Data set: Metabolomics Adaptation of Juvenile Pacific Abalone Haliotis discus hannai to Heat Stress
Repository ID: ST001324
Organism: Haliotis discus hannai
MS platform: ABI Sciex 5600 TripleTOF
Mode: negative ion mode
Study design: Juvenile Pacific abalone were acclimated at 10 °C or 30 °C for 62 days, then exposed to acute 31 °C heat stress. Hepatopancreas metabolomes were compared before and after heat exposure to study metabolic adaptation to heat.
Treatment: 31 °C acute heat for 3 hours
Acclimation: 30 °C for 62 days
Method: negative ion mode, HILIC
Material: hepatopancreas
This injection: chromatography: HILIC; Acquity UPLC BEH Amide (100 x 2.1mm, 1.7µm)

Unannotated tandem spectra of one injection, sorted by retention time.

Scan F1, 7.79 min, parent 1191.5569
strong (>30%): 598.063 611.274 668.020 822.350 839.322 952.266 966.504 1072.157 1149.383 1149.493

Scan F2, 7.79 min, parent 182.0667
strong (>30%): 68.015 78.963 79.955 94.036 98.023 124.039 135.008 136.022

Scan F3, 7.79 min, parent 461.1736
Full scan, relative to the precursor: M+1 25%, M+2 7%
strong (>30%): 59.013 61.988 95.975 128.034 145.063 146.048 185.056 199.066 328.111 443.150

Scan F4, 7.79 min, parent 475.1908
strong (>30%): 61.988 128.035 257.082 346.140 457.160
medium (5-30%): 113.022 138.052 195.069 199.086 217.041

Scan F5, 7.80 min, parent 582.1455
strong (>30%): 143.040 160.007 166.016 193.035 272.083 277.047 304.058 306.075 338.044 351.055

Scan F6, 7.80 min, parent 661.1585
strong (>30%): 102.020 103.002 157.003 175.018 388.037 487.192 532.065 589.141 598.383 643.076

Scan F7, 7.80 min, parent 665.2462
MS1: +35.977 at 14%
strong (>30%): 87.011 161.047 179.062 311.089 383.136 425.088 442.000 503.168 545.153 587.184

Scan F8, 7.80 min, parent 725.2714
strong (>30%): 161.043 175.023 341.115 443.138 475.170 503.172 545.173 549.170 647.209 665.187

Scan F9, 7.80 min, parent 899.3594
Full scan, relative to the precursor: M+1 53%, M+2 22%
strong (>30%): 87.011 115.002 143.032 169.022 259.008 297.112 309.040 319.069 351.057 665.201

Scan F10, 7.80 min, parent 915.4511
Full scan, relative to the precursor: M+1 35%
strong (>30%): 133.012 156.996 219.054 615.182 855.119 871.313 875.707 899.142 899.272 899.382

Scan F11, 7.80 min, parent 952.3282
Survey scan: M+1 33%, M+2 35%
strong (>30%): 113.023 155.025 157.001 732.296 794.196 852.262 892.366 908.334 915.409 916.076

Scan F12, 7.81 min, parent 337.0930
strong (>30%): 59.016 61.990 72.995 87.007 96.965 113.026 130.087 175.020 256.128 258.922
